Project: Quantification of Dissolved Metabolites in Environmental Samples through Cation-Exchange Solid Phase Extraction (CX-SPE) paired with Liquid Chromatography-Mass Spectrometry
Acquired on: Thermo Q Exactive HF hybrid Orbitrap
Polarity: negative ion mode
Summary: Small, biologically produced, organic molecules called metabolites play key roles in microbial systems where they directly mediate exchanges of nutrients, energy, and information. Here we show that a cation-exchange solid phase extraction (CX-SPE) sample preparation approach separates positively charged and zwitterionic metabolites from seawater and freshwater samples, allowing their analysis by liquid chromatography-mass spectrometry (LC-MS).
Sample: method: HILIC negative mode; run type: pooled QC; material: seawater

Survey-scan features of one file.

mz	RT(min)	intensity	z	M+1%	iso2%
113.024	12.58	6.0e4	-	-	-
61.036	12.58	4.7e4	-	-	-
93.045	12.59	3.7e4	-	-	-
171.006	12.61	7.0e4	-	-	-
112.040	12.61	6.0e4	-	-	-
92.033	12.61	4.8e4	-	-	-
61.005	12.61	3.9e4	-	-	-
181.014	12.63	1.6e5	-	-	-
166.014	12.63	1.1e5	-	-	-
114.935	12.65	9.7e4	-	-	-
147.056	12.65	4.0e4	-	-	-
61.001	12.66	3.5e5	-	-	-
388.124	12.66	5.1e4	-	-	-
503.079	12.66	4.8e4	-	-	-
415.142	12.66	4.3e4	-	-	-
558.066	12.66	4.1e4	-	-	-
416.146	12.68	3.2e5	-	-	-
375.132	12.68	3.0e5	-	-	-
341.110	12.68	1.9e5	1	18	-
391.124	12.68	1.2e5	-	-	-
481.097	12.68	9.8e4	-	-	-
399.156	12.68	6.0e4	-	-	-
149.035	12.68	4.3e4	-	-	-
397.114	12.70	9.2e4	-	-	-
351.144	12.71	4.3e4	-	-	-
587.061	12.71	4.2e4	-	-	-
61.996	12.73	2.5e5	-	-	-
177.040	12.73	1.2e5	-	-	-
374.129	12.73	5.4e4	-	-	-
347.004	12.73	3.7e4	-	-	-
148.033	12.73	3.7e4	-	-	-
129.019	12.76	7.2e4	-	-	-
245.972	12.78	3.7e4	-	-	-
122.035	12.79	2.1e5	-	-	-
120.994	12.79	4.6e4	-	-	-
125.899	12.81	9.5e4	-	-	-
85.028	12.83	1.2e5	-	-	-
242.997	12.84	8.0e4	-	-	-
61.003	12.86	8.0e4	-	-	-
102.027	12.88	1.2e5	-	-	-
114.935	12.88	1.1e5	-	-	-
61.027	12.88	5.7e4	-	-	-
232.991	12.88	4.5e4	-	-	-
120.037	12.89	1.4e5	-	-	-
99.008	12.89	1.4e5	-	-	-
143.026	12.89	4.9e4	-	-	-
122.035	12.91	3.5e5	1	7	-
228.089	12.91	9.5e4	-	-	-
146.055	12.91	7.5e4	-	-	-
76.003	12.91	6.0e4	-	-	-
176.057	12.91	4.8e4	-	-	-
224.094	12.91	4.7e4	-	-	-
149.054	12.91	4.6e4	-	-	-
220.084	12.91	3.9e4	-	-	-
175.024	12.93	1.3e5	-	-	-
192.998	12.93	9.8e4	-	-	-
606.076	12.93	6.5e4	-	-	-
298.963	12.93	4.9e4	-	-	-
139.001	12.93	3.9e4	-	-	-
94.997	12.93	3.9e4	-	-	-
167.997	12.95	2.0e5	-	-	-
170.009	12.95	6.6e4	-	-	-
134.046	12.95	4.4e4	-	-	-
202.018	12.96	5.1e4	-	-	-
221.061	12.96	4.2e4	-	-	-
320.896	12.96	3.8e4	-	-	-
114.935	12.98	8.4e4	-	-	-
118.951	13.00	4.8e4	-	-	-
227.440	13.01	4.0e4	-	-	-
61.017	13.03	9.9e4	-	-	-
286.891	13.03	4.2e4	-	-	-
194.906	13.06	2.9e5	-	-	-
117.928	13.06	5.1e4	-	-	-
96.987	13.06	4.8e4	-	-	-
272.884	13.06	4.3e4	-	-	-
195.906	13.06	4.1e4	-	-	-
134.894	13.06	3.9e4	-	-	-
197.083	13.08	4.3e4	-	-	-
122.035	13.10	2.9e5	-	-	-
114.935	13.10	1.0e5	-	-	-
178.062	13.10	6.9e4	-	-	-
255.101	13.10	4.6e4	-	-	-
207.089	13.10	4.2e4	-	-	-
251.106	13.10	3.9e4	-	-	-
210.041	13.11	3.7e4	-	-	-
182.009	13.13	1.1e5	-	-	-
145.014	13.15	3.2e5	-	-	-
240.089	13.15	3.7e4	-	-	-
170.046	13.15	3.7e4	-	-	-
122.035	13.16	3.1e5	-	-	-
212.131	13.16	4.9e4	-	-	-
172.051	13.16	4.2e4	-	-	-
122.024	13.18	5.4e4	-	-	-
350.871	13.20	7.2e4	-	-	-
101.980	13.20	5.4e4	-	-	-
61.002	13.21	1.2e5	-	-	-
428.851	13.21	4.1e4	-	-	-
144.975	13.23	1.6e5	-	-	-
119.024	13.25	9.2e4	-	-	-
191.020	13.26	6.6e4	-	-	-
212.134	13.28	4.5e4	-	-	-
244.906	13.30	1.1e5	-	-	-
416.843	13.30	5.9e4	-	-	-
126.904	13.30	5.6e4	-	-	-
122.035	13.33	2.9e5	-	-	-
166.957	13.33	1.8e5	-	-	-
121.040	13.33	1.3e5	-	-	-
204.913	13.33	1.1e5	-	-	-
137.071	13.33	3.9e4	-	-	-
223.074	13.33	3.8e4	-	-	-
334.897	13.35	2.4e5	1	7	-
400.869	13.35	1.8e5	-	-	-
125.899	13.35	8.2e4	-	-	-
259.023	13.35	7.1e4	-	-	-
212.018	13.35	5.7e4	-	-	-
158.055	13.35	3.7e4	-	-	-
246.898	13.38	5.2e4	-	-	-
98.966	13.39	3.9e4	-	-	-
211.278	13.41	4.4e4	-	-	-
61.017	13.44	1.2e5	-	-	-
160.949	13.44	4.0e4	-	-	-
163.024	13.46	2.0e5	-	-	-
125.899	13.46	8.8e4	-	-	-
141.001	13.46	8.0e4	-	-	-
169.051	13.48	5.7e4	-	-	-
148.952	13.49	1.1e5	-	-	-
61.004	13.49	3.9e4	-	-	-
121.029	13.51	2.9e5	-	-	-
193.035	13.51	4.0e4	-	-	-
61.027	13.53	4.8e4	-	-	-
71.013	13.54	9.1e4	-	-	-
417.977	13.56	5.1e4	-	-	-
115.003	13.58	3.2e5	-	-	-
440.862	13.58	8.4e4	-	-	-
213.985	13.58	5.4e4	-	-	-
61.001	13.59	3.2e5	-	-	-
114.935	13.59	9.4e4	-	-	-
294.904	13.61	2.9e5	-	-	-
506.834	13.61	5.8e4	-	-	-
245.013	13.61	3.8e4	-	-	-
310.879	13.62	9.2e4	-	-	-
61.036	13.62	5.2e4	-	-	-
89.023	13.66	7.9e4	-	-	-
289.116	13.66	6.9e4	-	-	-
116.959	13.66	6.2e4	-	-	-
229.084	13.66	5.0e4	-	-	-
92.927	13.66	4.2e4	-	-	-
268.925	13.67	1.1e5	-	-	-
94.004	13.67	5.7e4	-	-	-
200.986	13.69	2.1e5	-	-	-
181.014	13.69	1.3e5	-	-	-
228.982	13.69	8.2e4	-	-	-
347.887	13.69	3.7e4	-	-	-
305.089	13.71	5.8e4	-	-	-
155.988	13.72	4.5e4	-	-	-
61.027	13.74	4.8e4	-	-	-
339.201	13.74	4.7e4	-	-	-
152.986	13.81	1.3e5	-	-	-
138.941	13.82	4.2e4	-	-	-
565.049	13.86	7.0e4	-	-	-
212.132	13.86	5.0e4	-	-	-
157.015	13.87	3.4e5	-	-	-
210.060	13.87	1.3e5	-	-	-
114.935	13.87	1.0e5	-	-	-
126.934	13.87	5.0e4	-	-	-
178.934	13.87	5.0e4	-	-	-
139.006	13.89	1.4e5	-	-	-
61.017	13.89	1.2e5	-	-	-
107.986	13.89	6.4e4	-	-	-
122.035	13.92	2.8e5	1	6	-
281.052	13.94	8.2e4	-	-	-
215.002	13.94	8.1e4	-	-	-
170.004	13.94	4.0e4	-	-	-
170.028	13.94	3.9e4	-	-	-
84.990	13.97	5.6e4	-	-	-
97.040	13.99	1.8e5	-	-	-
135.030	13.99	7.3e4	-	-	-
141.066	13.99	4.3e4	-	-	-
178.073	13.99	4.1e4	-	-	-
320.896	13.99	4.1e4	-	-	-
141.030	13.99	3.8e4	-	-	-
180.041	13.99	3.8e4	-	-	-
114.935	14.04	9.6e4	-	-	-
362.052	14.06	4.5e4	-	-	-
194.906	14.07	2.3e5	-	-	-
121.044	14.07	1.1e5	-	-	-
99.925	14.07	8.3e4	-	-	-
141.001	14.07	8.0e4	-	-	-
117.928	14.07	5.5e4	-	-	-
153.030	14.07	4.4e4	-	-	-
139.006	14.09	1.3e5	-	-	-
155.988	14.09	7.9e4	-	-	-
180.926	14.09	5.2e4	-	-	-
187.073	14.09	3.9e4	-	-	-
98.024	14.11	2.9e5	-	-	-
99.989	14.11	1.6e5	-	-	-
160.062	14.11	8.4e4	-	-	-
193.073	14.11	7.8e4	-	-	-
98.035	14.11	7.7e4	-	-	-
148.062	14.11	4.9e4	-	-	-
